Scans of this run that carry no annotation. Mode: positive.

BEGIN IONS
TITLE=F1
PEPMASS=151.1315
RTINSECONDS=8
110.9760 21
119.0741 26
120.0811 137
122.0990 23
133.0513 21
134.0959 339
135.1037 999
136.1065 160
138.0982 23
148.1153 34
151.1301 196
END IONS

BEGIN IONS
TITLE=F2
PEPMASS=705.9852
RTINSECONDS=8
253.9395 111
326.2316 103
381.9238 87
438.8326 116
438.9576 89
442.9319 91
543.9022 105
582.0203 83
582.9832 95
600.9764 83
602.0268 136
604.0246 87
617.9560 91
644.0085 999
645.0156 298
645.1422 85
646.0112 83
658.9548 116
END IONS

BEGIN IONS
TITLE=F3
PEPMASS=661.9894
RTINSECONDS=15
158.9602 47
174.9361 43
190.9158 38
212.8424 28
226.9534 39
237.8997 30
242.9212 64
258.8979 47
343.8724 32
372.8843 42
376.0422 29
384.8578 29
430.8351 28
441.8918 34
548.8375 28
632.7714 33
659.9819 999
661.9797 172
END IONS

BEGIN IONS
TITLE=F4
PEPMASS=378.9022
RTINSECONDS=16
98.9191 115
106.9500 203
112.8989 117
114.8905 121
135.0051 244
164.9307 106
174.9378 366
176.9332 117
196.8746 225
220.8900 121
226.9473 113
242.8210 117
242.9254 999
254.8980 106
262.8486 242
274.8796 125
276.8147 106
310.8488 110
END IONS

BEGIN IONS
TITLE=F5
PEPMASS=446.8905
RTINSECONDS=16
106.9496 201
112.8940 294
114.8941 304
122.9235 132
164.9273 141
174.9357 242
178.0666 165
186.9104 207
202.8833 211
214.8476 159
226.9466 186
232.8982 153
240.8352 139
242.9249 999
250.8637 221
264.8432 170
270.8723 184
381.0789 201
END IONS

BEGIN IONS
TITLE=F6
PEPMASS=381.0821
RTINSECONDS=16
104.1062 86
112.8968 264
114.8945 130
116.8896 83
140.0636 163
174.9429 95
196.8781 300
198.8811 85
218.8611 127
242.9216 142
260.8468 105
264.8474 107
276.8111 142
278.8136 114
286.8496 95
310.8383 88
362.8418 83
381.0783 999
END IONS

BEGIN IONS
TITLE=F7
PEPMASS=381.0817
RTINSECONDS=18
135.0022 133
150.9755 234
164.9298 507
166.9741 119
180.9072 135
196.8716 142
212.8511 133
214.8622 137
236.8725 119
262.9034 164
263.0099 115
278.8767 121
284.8881 211
288.8580 164
292.9129 193
306.8717 168
342.0554 129
381.0774 999
END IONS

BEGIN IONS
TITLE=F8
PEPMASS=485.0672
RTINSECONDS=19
98.9726 94
136.9614 101
142.9499 111
164.9270 142
185.0442 89
198.8754 101
203.0529 294
204.9241 140
244.8666 175
277.0086 95
278.8799 116
306.8825 106
316.0635 88
365.1031 999
366.1072 148
387.0080 119
445.9313 92
485.0669 116
END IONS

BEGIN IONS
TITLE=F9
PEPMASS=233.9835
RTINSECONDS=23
110.0699 999
111.0744 132
116.9648 229
134.9712 168
144.9602 193
146.0336 132
152.0255 132
155.0290 146
162.1045 253
164.9677 136
174.9861 160
182.0323 134
187.1043 187
188.9839 231
190.9625 273
207.1203 207
216.0920 138
223.0099 134
END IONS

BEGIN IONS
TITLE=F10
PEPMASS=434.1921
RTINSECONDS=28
140.1167 133
140.1427 129
145.1579 137
146.0296 160
149.0246 156
159.0533 131
169.0960 307
201.0670 264
205.9624 139
217.0175 158
223.1794 139
228.8912 135
240.1697 158
315.0524 150
374.1754 129
391.9608 133
392.2327 131
434.1875 999
END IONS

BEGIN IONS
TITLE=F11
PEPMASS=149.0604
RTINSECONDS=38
95.0707 34
103.0508 75
106.0040 49
112.9881 37
116.9088 42
120.0798 164
121.0877 30
122.0666 41
122.0908 46
123.0603 37
124.0137 40
132.0041 23
134.0943 288
135.1030 999
136.1062 99
136.9276 33
139.0257 42
140.1426 31
END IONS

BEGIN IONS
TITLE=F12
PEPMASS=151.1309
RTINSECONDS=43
93.0699 22
95.0697 21
106.0663 21
116.9691 28
118.9664 25
120.0794 92
121.0915 47
122.0967 43
128.9850 22
134.0943 285
134.9541 21
135.1037 999
136.1068 124
136.9334 23
137.0849 22
137.1082 25
148.1076 29
151.1298 144
END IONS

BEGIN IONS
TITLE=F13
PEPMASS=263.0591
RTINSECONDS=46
100.9879 325
128.9847 336
132.0224 213
146.0248 246
146.9936 272
155.0267 405
164.0329 383
165.0076 250
173.0092 299
174.9925 154
182.0318 149
185.0399 999
186.0426 244
191.0193 350
200.0429 223
219.0197 569
237.0269 860
255.0385 209
END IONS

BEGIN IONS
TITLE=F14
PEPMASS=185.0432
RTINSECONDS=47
96.9946 97
97.9693 215
100.0744 92
113.9623 274
116.9700 104
125.9829 94
126.9655 95
128.0689 106
128.9850 90
142.9413 127
145.0115 94
154.9472 101
157.0302 97
159.9666 101
166.1674 88
173.0135 118
179.9838 109
185.0420 999
END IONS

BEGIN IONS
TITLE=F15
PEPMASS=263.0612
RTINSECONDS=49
100.9904 212
128.9851 661
146.0225 138
146.9951 360
155.0273 338
164.0329 224
165.0076 241
173.0112 219
182.0325 110
183.0123 118
185.0413 675
186.0432 110
191.0238 500
201.0088 109
209.0324 107
219.0185 512
237.0266 999
255.0374 150
END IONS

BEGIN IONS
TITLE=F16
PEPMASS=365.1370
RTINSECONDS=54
116.0732 186
152.0573 167
204.1185 150
213.9295 155
226.9142 143
229.1411 188
230.0820 136
274.8696 134
281.0777 136
285.2169 134
287.1393 153
295.9675 162
314.0957 145
317.0974 241
318.9500 167
325.1357 145
332.1493 222
365.1350 999
END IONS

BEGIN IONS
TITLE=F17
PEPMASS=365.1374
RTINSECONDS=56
151.1580 167
163.1107 156
184.9761 191
227.0341 167
243.1000 156
243.1217 175
244.9779 189
270.0766 167
316.9166 191
320.0278 167
323.1149 162
325.1500 156
327.0656 164
346.1418 183
354.9691 167
360.0000 189
363.2510 175
365.1335 999
END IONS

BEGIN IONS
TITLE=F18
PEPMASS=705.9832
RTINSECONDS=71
270.9210 113
297.9875 87
375.2126 75
423.3985 78
459.9930 101
464.8590 74
470.0482 72
537.9996 95
602.0191 175
603.0653 106
618.7270 77
622.0121 68
644.0096 999
644.0901 66
645.0146 232
645.7833 66
689.9785 63
705.9825 243
END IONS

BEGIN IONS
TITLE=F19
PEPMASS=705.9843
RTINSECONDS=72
182.9381 122
224.9846 127
263.9337 118
475.9825 100
538.0320 98
582.0093 96
584.9830 125
602.0052 158
602.0381 206
622.0214 106
633.1315 114
634.0331 95
644.0091 999
645.0249 118
657.9835 131
664.7086 100
685.9565 104
705.9808 363
END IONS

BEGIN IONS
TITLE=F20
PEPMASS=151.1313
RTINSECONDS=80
91.0535 56
104.0066 59
105.0545 61
106.0647 73
109.1074 52
110.0052 45
120.0786 133
132.0034 53
134.0971 398
134.9426 61
135.1038 999
136.1052 80
136.8217 46
136.9288 56
144.0427 49
146.9932 51
149.1169 48
151.1292 333
END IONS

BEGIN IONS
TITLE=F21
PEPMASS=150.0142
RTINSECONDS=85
93.0699 51
94.0652 27
110.0072 39
117.0681 43
119.0467 42
120.0811 115
121.0807 61
122.1018 70
128.0171 108
129.9609 43
132.0007 49
132.0772 23
134.0954 187
135.1030 999
136.1107 46
137.0918 40
148.1118 53
150.0126 94
END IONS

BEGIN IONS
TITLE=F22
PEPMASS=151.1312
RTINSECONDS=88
93.0546 52
94.0633 56
104.0533 57
105.0708 69
106.0032 55
106.0646 61
107.0672 47
115.0549 51
118.9230 78
120.0800 199
121.0835 58
128.0194 65
132.0041 97
133.0029 65
134.0961 519
135.1034 999
136.1072 236
151.1300 243
END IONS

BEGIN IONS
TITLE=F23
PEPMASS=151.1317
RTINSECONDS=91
104.0087 51
106.0606 34
108.8996 47
119.0750 49
120.0826 168
121.0857 59
122.0205 44
123.1023 57
131.9995 98
134.0961 442
134.9402 71
135.1038 999
136.1069 183
136.8287 38
137.0546 47
137.1087 57
142.9651 55
151.1321 144
END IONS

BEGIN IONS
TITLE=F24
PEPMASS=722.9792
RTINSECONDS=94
114.0517 99
209.0731 121
235.0932 123
301.0809 99
423.8617 121
518.0029 146
545.8482 139
561.8944 135
586.0525 115
602.0399 166
622.0249 123
644.0099 999
645.0151 186
649.3796 135
656.0760 110
666.1105 155
687.5556 99
722.9689 184
END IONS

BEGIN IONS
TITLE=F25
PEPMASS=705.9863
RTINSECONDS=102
245.9320 104
307.8488 117
365.1310 104
371.9546 138
396.6555 151
397.6511 106
430.3971 138
582.0073 203
588.7630 117
589.4586 112
602.0206 309
603.3636 121
630.8601 121
640.6855 130
644.0084 999
644.0724 132
645.0062 108
705.9761 495
END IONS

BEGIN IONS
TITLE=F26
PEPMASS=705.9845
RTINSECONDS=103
332.9006 155
477.9846 101
539.9635 155
582.0295 113
602.0209 131
602.8896 115
612.8701 139
615.8989 139
622.0118 105
622.9328 107
626.3196 113
627.3610 99
643.9338 99
644.0087 999
645.0122 173
685.8760 115
690.0018 121
705.9824 352
END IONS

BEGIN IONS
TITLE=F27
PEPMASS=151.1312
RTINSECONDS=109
105.0688 76
108.0766 166
108.8996 80
110.9730 118
111.0052 79
119.0685 76
120.0804 302
121.0814 87
122.0578 82
122.0908 73
124.0226 79
130.0132 80
134.0959 335
134.9378 87
135.1023 999
136.1105 77
137.0802 73
151.1307 152
END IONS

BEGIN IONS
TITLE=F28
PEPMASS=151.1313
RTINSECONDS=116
103.0554 139
105.0688 104
106.0032 82
107.0878 128
110.9773 93
119.0728 119
120.0768 189
122.0161 90
123.1199 123
128.9872 187
132.0056 139
134.0969 524
135.1029 999
136.1091 445
141.9579 114
148.1101 84
149.1121 101
151.1287 209
END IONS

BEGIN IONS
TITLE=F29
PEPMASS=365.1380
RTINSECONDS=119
190.8992 158
202.9544 142
206.9403 156
215.1977 158
216.9412 133
266.1239 126
271.8916 110
275.0313 178
294.8354 165
297.9327 120
298.8816 176
318.1047 138
325.0532 129
328.9435 174
335.2323 110
339.2195 124
341.2401 126
365.1347 999
END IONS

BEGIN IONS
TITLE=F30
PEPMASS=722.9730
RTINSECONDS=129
107.9690 207
201.9802 178
337.1114 183
339.0618 183
401.0633 194
424.4188 191
468.0225 181
509.4006 197
510.1106 178
518.0147 191
540.0071 186
562.0131 258
582.0103 446
602.0138 353
622.0306 282
644.0038 999
645.0173 380
722.9755 178
END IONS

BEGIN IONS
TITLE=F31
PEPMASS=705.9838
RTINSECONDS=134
342.1877 131
446.8604 147
517.7897 117
540.0004 112
562.0262 105
590.9235 156
592.9523 149
595.9219 156
597.9593 98
602.0591 124
603.0313 107
622.0195 98
644.0051 999
645.0034 128
646.0156 103
663.4111 161
676.7022 138
705.9777 273
END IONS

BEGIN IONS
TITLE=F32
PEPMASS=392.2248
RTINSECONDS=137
149.0237 999
230.8586 482
251.1466 517
272.9297 552
277.9734 605
298.0805 570
304.9053 648
313.9477 552
321.2182 561
330.9862 639
339.6853 605
348.8986 517
349.0037 587
350.0110 719
360.0068 508
362.2846 508
365.0095 482
379.0119 552
END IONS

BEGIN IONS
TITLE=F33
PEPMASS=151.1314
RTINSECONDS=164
110.0094 76
110.9738 61
119.0685 57
120.0806 137
122.0930 95
130.9225 63
132.0070 88
133.0029 46
134.0964 395
134.9446 60
135.0628 70
135.1032 999
136.1078 150
136.9963 76
137.1152 54
138.0442 84
148.1125 87
151.1303 497
END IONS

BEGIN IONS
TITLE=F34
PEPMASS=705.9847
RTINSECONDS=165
285.8962 111
312.1658 144
350.9426 120
360.8956 120
383.9406 131
491.2964 133
515.9799 120
517.0382 116
518.0117 126
539.9957 111
549.4807 164
555.8061 111
602.0134 164
610.8909 109
643.7570 116
644.0050 999
644.9998 157
688.8918 150
END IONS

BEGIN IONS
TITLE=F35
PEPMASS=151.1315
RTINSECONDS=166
98.9784 62
110.0615 80
119.0706 63
120.0346 73
120.0808 75
122.0930 58
124.0758 62
128.0155 72
132.0013 64
134.0953 350
135.1040 999
136.1038 166
136.9334 63
138.0559 74
142.9722 61
144.9707 62
148.1100 65
151.1305 225
END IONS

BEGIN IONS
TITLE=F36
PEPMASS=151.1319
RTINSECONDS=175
69.0156 39
93.0712 25
104.0086 35
106.0687 49
110.9753 71
112.9935 40
115.9511 32
119.0793 39
120.0809 72
121.0813 27
131.0455 38
132.0024 73
134.0957 396
134.9425 33
135.1036 999
136.1062 167
149.1315 32
151.1284 105
END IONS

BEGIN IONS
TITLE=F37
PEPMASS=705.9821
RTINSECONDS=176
282.9225 134
325.0098 105
373.9570 105
373.9839 120
386.9922 103
480.0335 109
529.5074 101
543.4930 111
550.3721 116
551.7039 107
590.6671 142
597.9982 114
602.0222 140
644.0033 999
645.0118 396
681.2969 163
702.2340 132
705.9750 145
END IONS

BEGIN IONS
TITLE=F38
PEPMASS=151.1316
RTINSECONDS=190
103.0549 100
106.0770 100
110.9747 43
120.0800 85
122.0921 90
130.9931 48
132.0015 85
133.0879 70
133.1155 82
134.0974 338
135.1030 999
136.1040 114
137.1082 85
139.0633 59
148.1125 48
151.1289 150
END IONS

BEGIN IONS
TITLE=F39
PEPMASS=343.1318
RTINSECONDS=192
105.0334 112
162.0501 79
163.0748 79
186.9193 71
200.9831 80
211.1009 71
272.1083 100
295.1909 104
295.9573 67
304.0718 79
307.1080 68
310.8662 72
313.0631 87
314.2086 104
338.1391 75
339.2965 73
341.2069 84
343.1278 999
END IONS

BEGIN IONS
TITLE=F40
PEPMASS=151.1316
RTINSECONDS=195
97.9851 51
98.9627 65
105.0546 53
105.0688 58
105.9991 71
107.0747 64
110.9717 80
120.0793 136
124.1135 48
128.0194 65
131.9996 72
134.0965 303
135.1030 999
136.1080 106
144.0236 59
149.1267 40
151.1291 274
END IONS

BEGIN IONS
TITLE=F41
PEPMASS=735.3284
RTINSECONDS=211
247.1196 132
308.9954 173
319.0924 110
361.0697 117
392.6547 121
414.1904 110
434.1131 112
505.1741 110
513.2307 112
531.2322 162
536.1183 147
592.0226 130
622.0043 106
635.7787 128
644.0082 999
645.0103 201
723.9543 117
729.1417 112
END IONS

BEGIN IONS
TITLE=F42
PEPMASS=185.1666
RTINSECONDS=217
97.9648 123
101.9489 379
102.9438 134
126.9678 125
127.0867 125
131.0547 128
141.9566 262
142.0457 164
142.9621 138
144.9614 128
150.0347 128
151.0447 266
160.0503 999
162.0096 134
165.9880 138
169.0550 218
172.0604 145
174.0581 136
END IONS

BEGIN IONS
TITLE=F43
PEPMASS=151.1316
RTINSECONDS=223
91.0535 43
105.0709 47
110.0163 41
115.0486 36
116.9305 47
120.0798 92
121.0836 33
122.0953 46
123.1156 33
124.0116 47
132.0048 38
134.0966 347
135.1034 999
136.1054 151
137.1083 42
143.0818 43
148.1078 38
151.1303 141
END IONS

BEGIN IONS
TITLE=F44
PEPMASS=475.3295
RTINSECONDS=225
134.9773 156
164.9308 105
164.9844 98
233.0380 147
255.0824 111
262.9874 141
271.0753 128
317.9381 164
336.8743 120
355.0969 117
363.1451 122
376.1157 120
397.0999 128
412.4103 132
414.6767 96
444.6884 135
444.9151 160
475.3236 999
END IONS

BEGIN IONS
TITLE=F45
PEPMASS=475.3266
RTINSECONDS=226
173.1220 106
201.1299 117
226.9024 117
239.0307 126
258.0566 115
267.1047 117
292.0741 97
302.1593 108
304.0477 117
323.2260 135
358.1487 141
373.0880 104
381.0489 97
394.0718 102
399.0257 108
429.0154 144
468.1823 157
475.3226 999
END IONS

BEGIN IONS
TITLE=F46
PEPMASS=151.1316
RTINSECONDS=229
93.0681 82
94.0595 79
105.0648 79
107.0708 80
110.9717 74
113.9603 86
119.0685 82
120.0803 83
122.0953 80
131.0000 84
132.0028 220
134.0958 439
134.9391 141
135.1036 999
136.1057 390
148.1101 83
149.1146 80
151.1286 444
END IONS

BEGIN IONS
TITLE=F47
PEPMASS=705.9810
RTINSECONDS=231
158.1070 109
420.9414 103
442.4754 139
479.2059 124
495.0669 109
505.4517 115
517.8220 111
557.0883 102
602.0119 166
618.8763 100
622.0118 103
644.0078 999
645.0096 132
646.0168 134
652.5688 134
699.4161 141
704.2826 117
705.9827 241
END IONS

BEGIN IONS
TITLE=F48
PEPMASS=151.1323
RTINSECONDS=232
92.0571 76
105.9992 45
110.0471 65
118.0609 57
120.0778 75
121.0815 59
122.0580 86
132.0056 121
132.0797 52
134.0960 354
134.1186 78
134.9959 68
135.1033 999
136.1058 73
137.1130 52
148.1074 72
149.1225 76
151.1302 442
END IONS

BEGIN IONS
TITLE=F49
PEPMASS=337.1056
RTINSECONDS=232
102.0362 149
117.0381 99
128.0686 311
132.0459 86
136.0631 101
136.0849 89
142.0848 93
149.0736 253
150.9601 87
204.1273 90
205.0987 999
206.1048 150
211.0722 107
218.0480 102
315.9611 90
317.1527 470
322.9328 92
337.1051 302
END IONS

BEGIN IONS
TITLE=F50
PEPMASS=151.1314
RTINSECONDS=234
96.0776 54
103.9844 71
104.0473 62
108.0829 59
110.9718 40
118.0717 49
120.0797 124
121.0836 62
122.1085 59
128.0156 69
132.0014 174
133.0903 61
134.0957 366
134.1485 51
135.0444 51
135.1026 999
148.1113 69
151.1276 250
END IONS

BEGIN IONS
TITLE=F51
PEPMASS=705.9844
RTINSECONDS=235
206.0939 100
232.0456 111
353.9578 92
382.1764 114
393.9770 107
419.9579 92
430.8435 95
433.9307 121
477.4082 130
485.2237 97
555.7643 93
570.9745 90
598.9384 93
644.0118 999
645.0183 114
674.4061 95
701.9393 90
705.9783 175
END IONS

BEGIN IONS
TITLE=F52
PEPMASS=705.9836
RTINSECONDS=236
241.8823 99
260.0939 106
444.9067 116
447.8416 131
485.4561 127
500.4349 120
540.0147 101
542.8442 120
561.4606 122
569.8195 97
570.0286 116
573.8552 142
592.8220 103
599.0699 182
602.0288 148
633.1521 104
644.0096 999
645.0103 205
END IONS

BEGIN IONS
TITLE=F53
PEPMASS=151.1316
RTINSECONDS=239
105.0526 65
107.0706 77
108.0746 63
110.0115 66
110.9739 108
116.9305 53
120.0795 184
121.0836 41
122.0557 41
122.0966 70
128.0195 75
132.0076 62
134.0957 589
135.1039 999
136.1055 196
138.9414 50
148.1126 58
151.1298 233
END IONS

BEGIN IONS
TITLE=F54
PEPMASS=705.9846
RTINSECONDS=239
260.1260 97
282.1065 133
294.9860 97
363.9078 97
494.5134 88
498.4690 144
527.7142 105
582.3007 88
589.4590 94
602.0388 124
603.0367 92
632.8717 96
644.0085 999
645.0085 128
646.0002 307
695.2694 96
703.8705 97
705.9921 184
END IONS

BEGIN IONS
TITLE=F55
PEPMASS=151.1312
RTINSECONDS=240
91.0592 46
105.0750 42
106.0668 50
108.9830 42
110.0074 56
118.9231 41
120.0810 104
128.0578 42
128.9602 31
129.0213 49
132.0022 45
133.0857 66
134.0952 316
135.1034 999
136.1070 138
137.0034 39
137.1829 34
151.1298 277
END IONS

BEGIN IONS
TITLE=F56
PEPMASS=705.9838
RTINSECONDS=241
187.0990 98
250.1102 110
320.9117 106
431.9142 96
446.9156 106
495.9484 96
515.1398 171
560.9326 110
564.5963 136
573.2166 98
602.0206 169
613.9648 102
644.0097 999
645.0126 198
646.0128 110
664.0117 113
702.8098 96
705.9811 206
END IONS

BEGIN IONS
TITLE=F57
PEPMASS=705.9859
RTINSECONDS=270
244.1254 81
248.1065 67
264.9404 87
338.9083 88
395.9669 81
422.8954 73
485.8903 71
505.1563 74
507.1309 71
540.0286 75
562.1592 80
574.9619 75
621.3492 87
622.0270 87
632.1360 70
644.0117 999
644.1061 74
645.0078 200
END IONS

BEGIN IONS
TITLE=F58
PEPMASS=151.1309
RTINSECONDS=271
90.9738 58
94.0827 82
103.0529 69
107.0690 86
107.0744 68
110.9760 72
111.0158 63
115.0521 61
116.9240 58
120.0791 94
121.0903 71
122.1004 54
131.0023 51
131.9999 58
134.0970 477
135.1039 999
136.1064 85
151.1304 242
END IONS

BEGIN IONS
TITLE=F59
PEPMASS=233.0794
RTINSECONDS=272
98.9924 97
100.9885 80
116.9498 76
119.0013 93
129.0642 76
137.8994 89
143.9950 76
150.9136 102
152.9496 75
165.0100 80
172.9702 83
192.1112 86
197.0526 84
200.9353 75
206.0453 80
211.0143 75
212.9470 80
233.0759 999
END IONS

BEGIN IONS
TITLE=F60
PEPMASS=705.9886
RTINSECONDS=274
104.9975 163
161.1495 194
182.0887 191
184.0679 182
227.1603 191
314.1383 163
331.2001 197
440.1884 163
468.7036 213
493.5005 170
518.7009 274
521.9559 228
604.8953 170
608.6211 200
644.0082 999
645.0154 333
646.9175 179
677.6973 256
END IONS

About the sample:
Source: Veillonella sp. 6127
Instrument: maXis
Material: biofilm extract
Project: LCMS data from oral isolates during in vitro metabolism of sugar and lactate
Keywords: oral bacteria
